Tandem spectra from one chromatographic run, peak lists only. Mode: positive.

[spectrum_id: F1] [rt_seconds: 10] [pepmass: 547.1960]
# m/z	intensità (%)
233.0781	12
337.1053	100
338.1085	18

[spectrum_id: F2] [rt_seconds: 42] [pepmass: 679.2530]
# m/z	intensità (%)
337.1061	53
338.1095	7
365.1383	100
366.1410	23

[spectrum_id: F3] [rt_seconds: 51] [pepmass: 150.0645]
# m/z	intensità (%)
77.0404	27
95.0506	32
105.0358	100
106.0413	12

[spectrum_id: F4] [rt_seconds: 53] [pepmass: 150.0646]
# m/z	intensità (%)
77.0405	19
78.0441	4
95.0504	35
96.0541	5
105.0355	100
106.0386	6

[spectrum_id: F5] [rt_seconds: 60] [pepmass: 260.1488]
# m/z	intensità (%)
107.0872	5
118.0477	20
125.0970	14
127.0523	14
143.1102	6
144.0648	18
145.0191	5
162.0832	13
171.0878	100
180.0928	58
181.0565	5
199.0669	20
217.0770	53
235.0871	11

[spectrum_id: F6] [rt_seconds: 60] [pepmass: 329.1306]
# m/z	intensità (%)
105.0348	26
149.0614	100
187.0302	7
205.0395	17
217.0786	8
223.0531	5

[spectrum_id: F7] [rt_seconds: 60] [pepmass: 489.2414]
# m/z	intensità (%)
187.0301	13
205.0413	23
217.0772	11
223.0520	8
235.0876	8
311.1202	30
312.1236	4
329.1301	100
330.1334	21

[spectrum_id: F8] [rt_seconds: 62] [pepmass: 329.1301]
# m/z	intensità (%)
105.0348	28
149.0615	100
187.0315	6
205.0412	12
217.0768	5

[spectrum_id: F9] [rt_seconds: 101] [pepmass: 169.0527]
# m/z	intensità (%)
68.9996	12
84.9612	10
91.0547	5
95.0516	5
109.0684	9
111.0093	100
124.0180	5
126.0333	23
141.0569	43

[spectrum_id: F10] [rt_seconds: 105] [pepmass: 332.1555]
# m/z	intensità (%)
105.0361	24
149.0625	100
150.0657	10

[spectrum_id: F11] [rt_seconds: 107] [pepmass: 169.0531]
# m/z	intensità (%)
68.9988	11
84.9619	8
85.0311	4
98.0376	4
111.0103	100
124.0190	4
126.0333	30
141.0577	35

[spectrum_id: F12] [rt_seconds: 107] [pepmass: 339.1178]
# m/z	intensità (%)
105.0363	55
149.0656	4
163.0777	44
169.0521	4
183.1065	5
337.0593	4
337.1106	100
339.1199	7

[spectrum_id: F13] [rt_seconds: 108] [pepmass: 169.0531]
# m/z	intensità (%)
68.9996	16
84.9639	5
111.0099	100
112.0156	5
126.0338	24
141.0575	28

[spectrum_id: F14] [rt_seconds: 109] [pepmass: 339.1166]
# m/z	intensità (%)
105.0355	49
150.9878	5
163.0773	32
169.0499	4
181.0526	4
197.0144	8
215.0263	5
239.0020	4
337.1110	100
339.1197	6

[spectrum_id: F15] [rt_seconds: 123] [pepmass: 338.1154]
# m/z	intensità (%)
105.0366	49
179.0083	23
197.0143	15
215.0268	26
217.0368	21
338.1173	100

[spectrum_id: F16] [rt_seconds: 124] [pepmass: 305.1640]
# m/z	intensità (%)
122.0387	7
137.0627	100
138.0672	10
181.0698	7
305.1635	74

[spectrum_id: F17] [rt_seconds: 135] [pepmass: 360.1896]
# m/z	intensità (%)
105.0370	80
106.0398	8
137.0615	6
153.0601	10
163.0466	5
163.0788	100
164.0831	7
167.0726	4
181.0544	16
185.0868	6
197.0877	4
215.0252	5
259.0588	4

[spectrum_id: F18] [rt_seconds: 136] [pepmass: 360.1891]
# m/z	intensità (%)
105.0367	73
106.0397	5
149.0643	4
153.0586	6
163.0798	100
164.0831	9
181.0538	26
185.0865	4

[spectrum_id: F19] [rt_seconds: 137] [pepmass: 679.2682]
# m/z	intensità (%)
337.1129	61
338.1165	11
365.1445	100
366.1487	20
367.1535	4

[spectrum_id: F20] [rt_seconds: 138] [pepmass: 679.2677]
# m/z	intensità (%)
337.1134	60
338.1170	13
365.1452	100
366.1486	24

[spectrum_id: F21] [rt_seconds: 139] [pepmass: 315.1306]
# m/z	intensità (%)
102.0944	11
105.0368	37
123.1196	4
149.0639	100
150.0667	8

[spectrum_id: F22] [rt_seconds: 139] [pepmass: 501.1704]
# m/z	intensità (%)
105.0368	4
137.0630	9
149.0604	4
185.0850	11
241.1442	5
283.1598	6
317.0897	9
369.0790	3
471.1289	3
501.1707	100

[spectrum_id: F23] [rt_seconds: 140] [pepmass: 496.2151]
# m/z	intensità (%)
153.0594	22
154.0672	7
170.0616	10
185.0851	100
186.0878	12
251.1310	5
263.1052	5
337.1104	7

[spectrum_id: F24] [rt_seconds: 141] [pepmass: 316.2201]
# m/z	intensità (%)
102.0943	18
105.0367	37
106.0406	4
123.1204	9
149.0640	100
150.0672	12
316.2206	4

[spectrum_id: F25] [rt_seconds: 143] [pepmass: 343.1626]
# m/z	intensità (%)
105.0364	100
106.0405	6
125.0632	11
153.0588	35
154.0670	13
163.0799	86
164.0831	7
181.0559	5
185.0864	46

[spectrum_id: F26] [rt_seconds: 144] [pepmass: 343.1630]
# m/z	intensità (%)
105.0370	88
106.0413	9
125.0638	5
153.0589	15
154.0666	8
163.0802	100
164.0844	9
181.0540	5
185.0863	24

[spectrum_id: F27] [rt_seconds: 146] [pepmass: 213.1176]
# m/z	intensità (%)
77.0419	10
91.0576	6
95.0525	18
105.0376	100
106.0397	14
107.0522	14
122.0411	6
123.0465	14
135.0837	10
147.0495	7
149.0638	58
151.0441	7
163.0813	8
167.0751	63

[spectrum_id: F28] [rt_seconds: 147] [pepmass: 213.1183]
# m/z	intensità (%)
77.0411	8
95.0530	23
103.0569	6
105.0372	100
105.0723	10
106.0415	16
107.0523	28
123.0480	18
124.0542	8
135.0865	10
149.0640	39
150.0679	5
163.0802	7
167.0753	83

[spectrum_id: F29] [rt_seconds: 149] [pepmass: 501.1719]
# m/z	intensità (%)
153.0586	2
154.0657	2
185.0865	14
186.0896	3
223.0620	1
232.0668	1
237.0360	2
259.0734	2
268.0796	2
317.0959	2
369.1270	2
403.0982	2
471.1339	1
501.1719	100

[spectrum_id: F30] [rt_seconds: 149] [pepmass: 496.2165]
# m/z	intensità (%)
133.0533	6
153.0596	23
154.0676	7
167.0754	5
170.0629	6
185.0865	100
186.0896	13
194.0643	6
197.0865	8
209.0882	11
227.0974	8
251.1326	5
281.1112	5

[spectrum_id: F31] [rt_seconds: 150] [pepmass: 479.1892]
# m/z	intensità (%)
153.0594	22
167.0750	52
178.0673	24
182.0620	14
185.0866	82
194.0635	67
195.0701	21
197.0866	77
209.0871	100
227.0981	56
251.0996	26
251.1328	41
263.0998	35
281.1100	26

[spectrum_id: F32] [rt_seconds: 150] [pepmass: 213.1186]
# m/z	intensità (%)
77.0419	6
91.0581	9
95.0541	19
99.0474	12
103.0560	6
105.0378	100
106.0405	17
117.0735	8
135.0861	11
149.0642	51
150.0663	6
151.1287	5
167.0739	28
193.1396	6

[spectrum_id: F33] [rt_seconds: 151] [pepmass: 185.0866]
# m/z	intensità (%)
95.0163	41
99.0464	10
110.0397	59
111.0473	36
121.0416	7
125.0639	100
126.0653	10
127.0435	46
139.0432	68
140.0480	10
141.0569	7
153.0603	33
154.0676	42
155.0399	12

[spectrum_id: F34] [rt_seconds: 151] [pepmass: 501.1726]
# m/z	intensità (%)
153.0593	5
154.0669	2
170.0614	2
185.0867	20
186.0903	3
219.0232	2
237.0337	2
259.0731	3
268.0799	4
301.0731	2
313.0689	2
317.0947	3
403.1003	4
501.1718	100

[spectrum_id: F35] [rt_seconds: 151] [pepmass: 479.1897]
# m/z	intensità (%)
153.0592	24
167.0751	55
178.0683	30
182.0635	20
185.0864	88
194.0629	80
195.0697	25
197.0872	81
209.0871	100
227.0984	67
251.0995	30
251.1324	49
263.0989	40
281.1102	32

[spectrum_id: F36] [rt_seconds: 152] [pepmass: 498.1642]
# m/z	intensità (%)
115.0430	5
133.0542	4
153.0596	19
154.0668	7
170.0619	5
185.0865	100
186.0896	10
194.0627	5
197.0867	7
209.0871	9
227.0980	7
259.0727	4
403.1036	4

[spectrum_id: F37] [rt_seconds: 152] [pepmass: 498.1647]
# m/z	intensità (%)
115.0422	5
153.0590	19
154.0668	7
167.0749	4
170.0629	4
185.0864	100
186.0904	9
194.0627	5
197.0868	8
209.0875	10
227.0979	9
263.0989	4
268.0773	4
281.1109	4

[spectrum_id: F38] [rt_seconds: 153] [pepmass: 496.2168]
# m/z	intensità (%)
115.0423	5
153.0595	23
154.0677	6
167.0761	5
170.0614	8
185.0867	100
186.0898	15
194.0650	8
197.0856	7
209.0870	11
227.0981	7
251.1314	6
281.1106	4

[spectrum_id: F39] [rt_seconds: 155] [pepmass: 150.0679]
# m/z	intensità (%)
65.0421	4
77.0418	18
95.0525	35
105.0380	100
106.0398	8

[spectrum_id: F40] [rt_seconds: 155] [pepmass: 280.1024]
# m/z	intensità (%)
92.0529	36
93.0574	5
95.0639	4
108.0481	59
109.0515	4
110.0633	5
122.0756	8
124.0911	100
125.0939	9
156.0166	47
186.0393	12
204.0503	58
205.0529	6
213.1200	17

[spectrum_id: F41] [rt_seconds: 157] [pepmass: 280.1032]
# m/z	intensità (%)
92.0529	37
95.0641	5
108.0482	60
109.0513	5
110.0635	6
122.0753	8
124.0912	100
125.0939	8
156.0170	45
157.0200	4
186.0396	13
204.0506	59
205.0532	5
213.1205	20

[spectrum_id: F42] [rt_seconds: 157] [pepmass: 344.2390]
# m/z	intensità (%)
89.0629	55
105.0375	100
106.0407	9
123.0490	8
133.0906	33
153.0608	6
163.0809	79
164.0849	14
177.1188	11
185.0899	5
327.2101	10

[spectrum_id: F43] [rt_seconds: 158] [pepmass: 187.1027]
# m/z	intensità (%)
67.0579	13
79.0566	22
81.0737	46
91.0585	6
93.0752	12
95.0529	7
95.0896	100
96.0922	5
99.0854	5
105.0480	9
105.0734	33
123.0846	92
124.0871	7
159.0849	5

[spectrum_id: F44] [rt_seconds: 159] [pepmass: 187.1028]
# m/z	intensità (%)
67.0580	14
79.0575	50
81.0730	41
91.0577	6
93.0732	10
95.0527	10
95.0889	100
96.0930	7
97.0683	4
105.0497	8
105.0735	32
123.0848	88
124.0867	7
125.0644	5

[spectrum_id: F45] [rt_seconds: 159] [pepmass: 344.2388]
# m/z	intensità (%)
89.0628	8
105.0371	100
133.0906	5
163.0808	90
164.0835	11
185.0880	7

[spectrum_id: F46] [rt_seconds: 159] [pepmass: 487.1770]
# m/z	intensità (%)
209.0859	42
210.0878	4
301.0827	100
302.0849	20
303.0794	5

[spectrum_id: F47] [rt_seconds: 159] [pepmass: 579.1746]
# m/z	intensità (%)
267.1280	12
301.0820	100
302.0862	15
303.0800	7
337.1153	10

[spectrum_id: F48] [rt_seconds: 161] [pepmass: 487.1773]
# m/z	intensità (%)
209.0849	48
210.0892	8
241.1458	9
243.0617	5
261.0701	6
267.1255	5
281.1418	6
299.1208	5
299.1549	8
301.0820	100
302.0853	16
303.0859	5
317.1360	6
485.2192	5

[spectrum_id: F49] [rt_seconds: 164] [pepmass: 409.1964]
# m/z	intensità (%)
95.0909	3
98.9785	3
105.0370	3
109.0326	4
123.0876	2
124.0414	8
141.0580	5
203.0611	2
268.0888	5
323.1306	2
341.1347	3
391.2078	13
407.1991	3
409.1975	100

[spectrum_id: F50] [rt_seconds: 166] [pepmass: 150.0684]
# m/z	intensità (%)
77.0423	24
95.0536	34
105.0387	100
106.0423	7
150.0687	4

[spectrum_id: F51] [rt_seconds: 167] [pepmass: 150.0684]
# m/z	intensità (%)
77.0417	24
95.0538	40
105.0384	100
106.0428	8

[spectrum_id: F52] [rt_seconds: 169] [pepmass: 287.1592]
# m/z	intensità (%)
103.0590	5
105.0738	5
107.0518	28
133.0668	4
135.0855	17
147.0881	5
163.0800	31
164.0866	6
167.0759	100
168.0804	10
180.0823	6
193.0906	5
195.1064	13
233.0767	4

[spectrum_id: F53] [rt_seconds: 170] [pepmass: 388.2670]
# m/z	intensità (%)
89.0632	100
107.0724	4
133.0905	75
177.1182	21
371.2397	8

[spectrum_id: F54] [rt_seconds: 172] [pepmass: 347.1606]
# m/z	intensità (%)
121.0690	28
129.0746	34
137.0642	40
147.0500	62
149.0639	41
163.0804	20
167.0757	100
175.0817	56
181.0927	34
195.0883	23
223.0828	25
283.1048	19
299.0987	19
301.1191	22

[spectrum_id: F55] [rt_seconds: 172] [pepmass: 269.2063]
# m/z	intensità (%)
70.0691	100
112.0911	42
129.0748	16
131.0887	15
141.0732	10
145.1078	14
159.0848	13
170.0786	10
173.0662	11
187.0794	14
203.0739	12
204.0873	10
249.1201	17
267.1657	27

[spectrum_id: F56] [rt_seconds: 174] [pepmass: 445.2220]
# m/z	intensità (%)
111.0488	10
159.0862	12
159.1233	12
175.0809	12
187.1182	11
189.0975	9
193.0925	29
199.1196	10
211.1197	9
217.1289	10
233.0869	10
247.1424	26
265.1536	100
266.1558	19

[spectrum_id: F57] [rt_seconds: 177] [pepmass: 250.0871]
# m/z	intensità (%)
85.0313	19
97.0305	14
98.9789	55
107.0534	100
110.9794	15
116.9912	27
147.0016	15
159.0028	18
177.0140	16
201.0156	19
219.0266	24
223.0704	14
237.0367	38
239.0682	22

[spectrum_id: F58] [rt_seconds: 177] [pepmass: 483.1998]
# m/z	intensità (%)
107.0537	4
137.0649	29
193.0703	3
239.1351	4
250.0848	5
265.0945	8
267.1303	3
281.1431	3
283.1612	7
285.1212	5
297.1219	9
367.1179	3
385.1291	4
483.1997	100

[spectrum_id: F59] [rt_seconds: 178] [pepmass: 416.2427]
# m/z	intensità (%)
81.0740	9
89.0638	11
102.0947	15
115.0433	19
123.1226	33
145.0550	21
159.0715	42
202.1147	100
216.1317	93
217.1343	11
228.1332	9
233.0886	9
242.1486	10
416.2423	22

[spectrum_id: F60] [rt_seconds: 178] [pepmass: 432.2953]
# m/z	intensità (%)
87.0485	6
89.0634	92
133.0910	100
134.0939	5
177.1185	32
178.1224	4
221.1462	5
415.2680	17

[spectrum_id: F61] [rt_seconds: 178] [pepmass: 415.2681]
# m/z	intensità (%)
89.0633	53
115.0433	8
123.1220	24
133.0911	29
145.0541	30
149.0659	6
159.0724	13
177.1186	14
202.1144	100
203.1164	9
216.1305	32
228.1317	8
231.0606	6
239.1349	9

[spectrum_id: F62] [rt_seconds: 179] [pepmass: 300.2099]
# m/z	intensità (%)
81.0733	13
84.0836	14
99.0476	12
102.0955	79
115.0425	12
123.1216	57
145.0546	40
159.0725	27
193.1454	14
202.1146	100
213.0523	15
216.1311	38
231.0632	42
249.0737	36

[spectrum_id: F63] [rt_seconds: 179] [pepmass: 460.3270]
# m/z	intensità (%)
133.0923	8
177.1189	7
213.0506	8
229.0816	9
231.0628	34
247.0936	24
249.0727	47
250.0770	6
283.1628	7
287.0901	34
305.1016	100
306.1063	11
440.1900	13
458.2015	20

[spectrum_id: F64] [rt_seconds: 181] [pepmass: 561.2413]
# m/z	intensità (%)
213.0505	12
231.0627	44
249.0736	100
250.0775	9
337.1170	17
387.1471	96
388.1504	16
389.1550	5
405.1571	5

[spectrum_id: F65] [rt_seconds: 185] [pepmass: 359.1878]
# m/z	intensità (%)
105.0377	89
106.0440	5
163.0814	100
164.0860	13
181.0571	8
189.0969	6
199.0719	20
215.0678	15
217.0840	80
218.0890	7
233.0791	28
234.0813	6
235.0949	88
236.0970	7

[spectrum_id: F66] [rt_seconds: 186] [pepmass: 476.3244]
# m/z	intensità (%)
89.0637	86
90.0670	5
133.0913	100
134.0940	7
177.1191	42
216.1323	8
221.1494	8
267.1677	10
459.2973	14

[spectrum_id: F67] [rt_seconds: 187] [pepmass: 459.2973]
# m/z	intensità (%)
89.0632	100
90.0652	9
133.0912	72
137.0666	18
141.0927	5
177.1199	24
203.0643	6
246.1429	7
249.1231	24
251.1350	12
253.0982	5
253.1478	5
299.0957	8
457.2529	7

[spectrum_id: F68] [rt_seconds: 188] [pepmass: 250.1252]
# m/z	intensità (%)
128.0669	44
129.0750	81
131.0908	40
141.0754	66
142.0828	30
144.0625	47
145.0700	35
157.0716	59
159.0870	100
170.0797	49
171.0864	29
187.0828	40
203.0780	54
204.0860	51

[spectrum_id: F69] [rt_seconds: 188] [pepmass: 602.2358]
# m/z	intensità (%)
167.0775	5
249.1219	100
250.1255	14

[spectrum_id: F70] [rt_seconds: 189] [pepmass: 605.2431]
# m/z	intensità (%)
163.0823	6
167.0771	30
168.0795	5
189.0597	5
193.0941	7
249.1217	19
250.1261	6
337.1172	6
365.1505	18
405.2075	9
444.1919	5
445.1994	35
446.2025	5
605.2435	100

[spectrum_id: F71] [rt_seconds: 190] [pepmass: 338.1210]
# m/z	intensità (%)
98.9788	39
107.0929	40
109.0704	37
137.0693	51
165.0966	39
167.0762	100
179.1122	36
181.0549	51
215.0318	41
232.0757	42
259.0878	34
323.1942	38
336.1617	45
338.1208	81

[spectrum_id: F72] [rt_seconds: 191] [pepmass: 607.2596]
# m/z	intensità (%)
163.0826	6
189.0590	6
267.1666	32
291.1313	100
292.1371	14
295.1632	6
337.1180	24
341.2032	7
365.1497	57
366.1520	11
445.1996	35
446.2057	9
605.2423	57
607.2567	100

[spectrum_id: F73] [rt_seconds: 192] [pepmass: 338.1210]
# m/z	intensità (%)
105.0379	33
109.0692	33
133.1069	22
135.0873	24
153.1006	25
157.0736	19
167.0766	20
181.0528	23
215.0323	34
235.1048	28
323.1930	21
338.1255	100

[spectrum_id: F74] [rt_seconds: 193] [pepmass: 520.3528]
# m/z	intensità (%)
87.0485	7
89.0638	85
90.0676	5
133.0914	100
134.0950	5
177.1191	35
178.1223	6
219.1104	5
221.1464	5
281.1472	4
337.1170	9
503.3263	17
504.3300	5

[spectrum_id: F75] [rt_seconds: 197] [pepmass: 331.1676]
# m/z	intensità (%)
105.0383	29
137.0654	15
149.0660	100
150.0695	11
151.0810	7
195.0880	5
225.0983	4
227.1174	6
253.0979	7
253.1315	5
255.1107	4
285.1226	5

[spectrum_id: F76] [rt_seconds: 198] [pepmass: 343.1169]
# m/z	intensità (%)
105.0377	34
130.1292	4
140.0528	13
153.0603	7
155.0766	5
163.0828	31
171.0724	5
181.0574	100
182.0610	11
341.2086	4

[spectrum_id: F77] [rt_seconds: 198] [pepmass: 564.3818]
# m/z	intensità (%)
87.0488	7
89.0642	60
90.0675	5
131.0742	5
133.0919	100
134.0946	11
177.1205	37
221.1468	5
249.1228	9
323.1633	5
337.1190	18
365.1500	6
547.3541	18
548.3560	5

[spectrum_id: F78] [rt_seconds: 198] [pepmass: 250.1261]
# m/z	intensità (%)
128.0668	51
129.0762	89
131.0909	52
141.0753	63
144.0637	53
145.0709	50
157.0714	66
158.0794	39
159.0872	100
161.0664	35
170.0802	60
187.0826	51
203.0771	50
204.0868	69

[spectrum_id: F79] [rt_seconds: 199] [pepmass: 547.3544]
# m/z	intensità (%)
89.0642	42
133.0917	60
177.1215	19
181.0576	11
233.0896	12
249.1206	17
263.0935	6
283.1607	8
285.1416	35
286.1459	6
307.1656	17
319.1242	15
337.1191	100
338.1226	24

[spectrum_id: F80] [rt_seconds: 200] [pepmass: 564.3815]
# m/z	intensità (%)
89.0635	24
133.0916	35
167.0775	9
177.1195	18
245.0794	9
249.1230	100
250.1264	10
263.0904	10
267.1678	23
307.1660	11
317.0815	9
319.1199	40
323.1610	13
337.1207	27

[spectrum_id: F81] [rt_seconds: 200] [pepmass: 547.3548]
# m/z	intensità (%)
133.0914	13
233.0871	14
245.0806	26
249.1223	16
263.0914	30
267.1676	66
285.1423	33
301.1065	44
307.1630	29
319.1192	100
320.1230	19
337.1194	73
338.1210	14
545.2842	28

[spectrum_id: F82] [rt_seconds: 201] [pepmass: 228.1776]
# m/z	intensità (%)
81.0745	24
93.0742	34
95.0893	32
97.0689	36
99.0843	22
105.0749	23
107.0904	47
109.0705	26
109.1059	100
121.1066	23
123.0864	69
133.1069	33
149.1393	24
151.1190	88

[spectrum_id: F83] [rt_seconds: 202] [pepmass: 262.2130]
# m/z	intensità (%)
95.0905	31
105.0380	20
105.0748	18
107.0892	20
109.1066	88
121.1053	17
123.0858	81
133.1077	25
149.1375	19
151.1191	100
173.1392	19
191.1508	29
197.0203	19
209.1639	55

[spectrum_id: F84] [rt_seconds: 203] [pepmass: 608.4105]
# m/z	intensità (%)
89.0642	31
133.0919	66
134.0956	4
177.1205	27
178.1227	4
221.1502	6
267.1682	100
268.1719	14
365.1515	14
591.3814	11
608.4098	4

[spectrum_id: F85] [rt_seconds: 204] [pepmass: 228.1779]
# m/z	intensità (%)
81.0739	22
93.0751	34
95.0901	39
97.0702	27
105.0749	36
107.0902	42
109.0706	20
109.1064	100
121.1070	31
123.0857	88
125.1018	26
133.1077	49
149.1388	28
151.1188	90

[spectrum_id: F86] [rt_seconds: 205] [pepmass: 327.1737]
# m/z	intensità (%)
131.0551	18
133.0711	17
135.0870	12
137.0658	100
138.0694	10
145.0713	13
151.0821	17
163.0833	28
203.0685	20
229.0840	18
247.0968	28
283.1342	23
301.1462	38
325.2146	29

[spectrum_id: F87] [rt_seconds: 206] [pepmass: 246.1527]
# m/z	intensità (%)
79.0586	29
81.0747	29
83.0531	10
83.0900	63
91.0585	13
97.1059	99
105.0760	9
107.0909	62
125.1017	100
126.1055	10
135.0873	16
171.1093	19
189.1194	23
227.1384	18

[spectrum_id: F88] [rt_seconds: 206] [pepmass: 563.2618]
# m/z	intensità (%)
245.0805	11
247.1048	4
263.0922	24
301.1096	36
302.1127	5
319.1201	100
320.1238	14
563.2621	7

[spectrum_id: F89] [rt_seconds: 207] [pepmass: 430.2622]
# m/z	intensità (%)
115.0447	18
123.1221	12
159.0729	39
167.0779	34
216.1328	100
227.0682	14
231.0901	12
240.0949	21
245.0805	73
247.0994	11
263.0918	75
301.1072	26
301.1523	11
319.1211	83

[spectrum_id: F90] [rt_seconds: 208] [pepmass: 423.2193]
# m/z	intensità (%)
131.0546	4
161.0668	6
163.0825	7
167.0778	100
168.0813	10
193.0945	10

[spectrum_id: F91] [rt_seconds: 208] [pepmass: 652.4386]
# m/z	intensità (%)
89.0641	20
133.0922	40
177.1199	19
307.1660	7
337.1193	100
338.1229	18
635.4124	8
652.4429	4

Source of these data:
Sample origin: Homo sapiens
Acquired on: maXis
Preparation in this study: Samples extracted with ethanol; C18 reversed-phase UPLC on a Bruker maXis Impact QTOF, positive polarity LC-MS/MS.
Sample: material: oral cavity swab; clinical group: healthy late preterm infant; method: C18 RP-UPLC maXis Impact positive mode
